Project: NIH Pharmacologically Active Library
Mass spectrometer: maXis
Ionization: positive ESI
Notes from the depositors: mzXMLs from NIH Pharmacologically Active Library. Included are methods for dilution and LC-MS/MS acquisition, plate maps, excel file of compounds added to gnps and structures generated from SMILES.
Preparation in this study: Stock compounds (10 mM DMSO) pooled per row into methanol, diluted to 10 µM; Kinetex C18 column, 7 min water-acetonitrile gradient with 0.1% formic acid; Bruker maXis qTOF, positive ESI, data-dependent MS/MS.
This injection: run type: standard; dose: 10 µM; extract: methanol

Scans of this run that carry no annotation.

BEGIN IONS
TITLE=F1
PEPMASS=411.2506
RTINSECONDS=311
396.7177 15
377.0051 21
369.1934 18
368.2838 25
365.1699 22
363.0204 5
359.2419 19
336.3291 19
301.8555 14
278.2084 20
274.1434 19
253.0786 18
234.9072 21
223.0392 34
205.0994 20
204.1030 33
182.9977 27
139.0521 23
133.0606 25
123.1109 25
119.0862 100
117.0698 26
116.9407 21
107.0849 25
106.0678 23
103.0518 8
84.9458 24
73.8952 18
END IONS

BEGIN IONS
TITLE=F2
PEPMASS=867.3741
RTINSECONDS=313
753.8643 7
700.0922 6
626.1636 6
619.6911 5
617.1124 6
594.1370 6
559.0667 6
546.1118 7
455.1651 12
454.5142 8
454.1667 39
453.1697 100
453.0345 8
452.8778 6
438.2151 10
437.1899 17
400.9391 7
367.3259 9
363.8212 6
357.1290 6
333.6991 6
261.8092 7
251.0659 6
250.7411 7
240.7390 5
192.8685 6
131.9656 6
107.9662 7
END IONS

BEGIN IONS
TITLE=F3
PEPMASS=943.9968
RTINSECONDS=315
943.9885 100
892.0210 16
836.9213 40
814.9914 37
765.6806 48
731.6790 22
721.4217 30
710.7220 46
678.1382 26
674.8356 19
651.0840 34
633.4356 38
607.1406 31
600.6942 33
572.8540 46
486.7628 49
452.1408 32
443.3055 24
437.9621 36
437.2002 51
425.1862 26
414.1696 24
412.3368 26
402.8820 21
365.4019 29
337.0887 39
278.2050 41
269.1638 28
END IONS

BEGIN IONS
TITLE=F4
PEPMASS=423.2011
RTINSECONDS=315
423.1989 100
406.7141 24
403.1816 13
379.2110 24
377.1210 16
350.9684 17
341.2353 22
331.2312 22
330.1743 16
322.2088 15
294.2209 14
290.8983 17
280.2004 16
279.1952 21
262.2086 28
258.0004 17
255.1599 17
252.1233 28
240.1709 25
233.0076 17
220.0885 17
216.1615 14
183.0785 12
176.9873 18
173.0039 19
158.9053 18
107.0870 17
95.0917 19
END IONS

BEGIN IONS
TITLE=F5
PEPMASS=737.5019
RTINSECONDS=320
737.5050 100
735.9982 6
735.4637 8
733.3656 6
716.2355 5
670.4021 9
639.2651 7
634.2128 5
609.6545 5
579.0782 5
574.6994 6
535.2457 6
504.5890 7
501.8253 6
484.0577 6
474.8319 7
465.4588 7
458.7843 5
443.8173 5
395.8463 6
345.7643 7
239.1605 9
237.0690 9
207.8077 5
174.9466 5
168.1174 7
142.9303 9
107.9766 6
END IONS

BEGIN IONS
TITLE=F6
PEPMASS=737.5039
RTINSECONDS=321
737.5024 100
728.6674 3
727.5288 5
714.3294 4
667.1230 4
666.1569 4
621.7833 4
616.8007 3
604.3534 4
604.2653 6
565.1298 4
561.9076 4
546.0417 4
541.4656 3
540.5352 6
528.9281 4
510.4084 3
488.7321 5
479.5837 5
449.8542 4
438.2037 4
437.2002 5
341.9994 4
337.0741 4
302.9215 3
265.9604 4
223.1017 5
173.0615 6
END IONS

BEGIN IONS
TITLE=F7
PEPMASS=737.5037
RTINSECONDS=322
737.5027 100
735.6686 3
728.6998 4
661.1426 4
656.3817 4
603.7324 4
590.9974 3
548.9665 3
536.2175 3
533.1018 3
503.3288 3
503.1636 3
476.8115 4
476.7724 4
456.8082 3
437.1931 8
429.2260 4
417.8150 4
407.9716 4
389.2530 3
365.8321 3
353.9914 4
329.2457 4
328.0190 3
326.8305 3
323.1850 4
321.1737 3
111.0150 3
END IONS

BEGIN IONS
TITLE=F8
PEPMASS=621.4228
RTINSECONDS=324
574.8805 62
566.3323 73
555.1251 70
535.0889 87
526.1808 54
488.7322 73
467.2293 59
437.1986 62
429.7498 82
423.4685 100
413.9915 59
406.1646 64
402.9460 71
400.1622 54
396.8446 87
387.9503 55
375.9008 68
372.8854 59
356.7679 62
340.3195 52
332.8815 75
328.9279 79
326.1400 55
298.8031 57
288.8314 59
220.9309 61
203.9044 62
163.1178 52
END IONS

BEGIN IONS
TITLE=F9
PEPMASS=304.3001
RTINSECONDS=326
302.2947 17
301.0364 22
296.1460 13
271.2084 22
239.0925 31
236.0158 10
214.2402 20
213.2319 27
212.2343 100
208.8934 25
202.1598 24
199.1123 27
199.0056 20
195.0804 20
182.9519 20
174.1392 32
167.0840 20
166.9992 22
150.9977 19
142.0748 23
114.8644 25
106.9490 12
92.0567 27
91.0562 76
69.0814 8
END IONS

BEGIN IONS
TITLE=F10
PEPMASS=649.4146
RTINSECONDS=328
649.4160 100
611.1736 18
604.3806 24
603.4093 19
571.5733 31
554.0329 18
546.7907 21
525.8931 22
525.7744 17
514.7432 19
454.8152 17
453.0300 19
452.0223 17
450.1244 22
435.1385 20
429.2795 22
402.8820 20
322.8773 18
320.9703 33
317.9928 21
301.8589 19
251.0815 25
250.1835 19
241.9509 19
240.1709 20
203.1005 23
150.0747 22
139.0756 28
END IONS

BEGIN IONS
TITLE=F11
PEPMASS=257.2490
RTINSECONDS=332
215.0158 36
212.1333 31
211.9826 43
211.1257 32
203.0947 35
200.1049 47
195.0748 41
194.9636 33
185.1172 37
184.1149 41
178.1621 43
175.0886 34
174.0919 48
172.9305 42
172.1066 100
171.1605 13
171.1062 84
171.0381 30
164.9146 29
158.1034 36
156.0836 55
143.0898 58
129.8250 57
129.0664 44
119.0643 47
END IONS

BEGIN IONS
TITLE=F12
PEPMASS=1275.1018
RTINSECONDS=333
1070.1100 39
1023.6950 32
1018.1750 32
1008.9366 32
988.5013 45
945.0214 61
943.9938 74
876.4675 28
839.3182 31
833.2001 28
808.3231 33
773.6371 40
766.1818 30
764.0182 24
693.5244 25
576.1646 24
555.7347 54
488.6704 27
421.0921 33
385.2422 30
372.1054 54
357.0948 25
356.1016 82
355.0979 32
354.1010 100
325.2742 34
293.9512 25
131.0160 44
END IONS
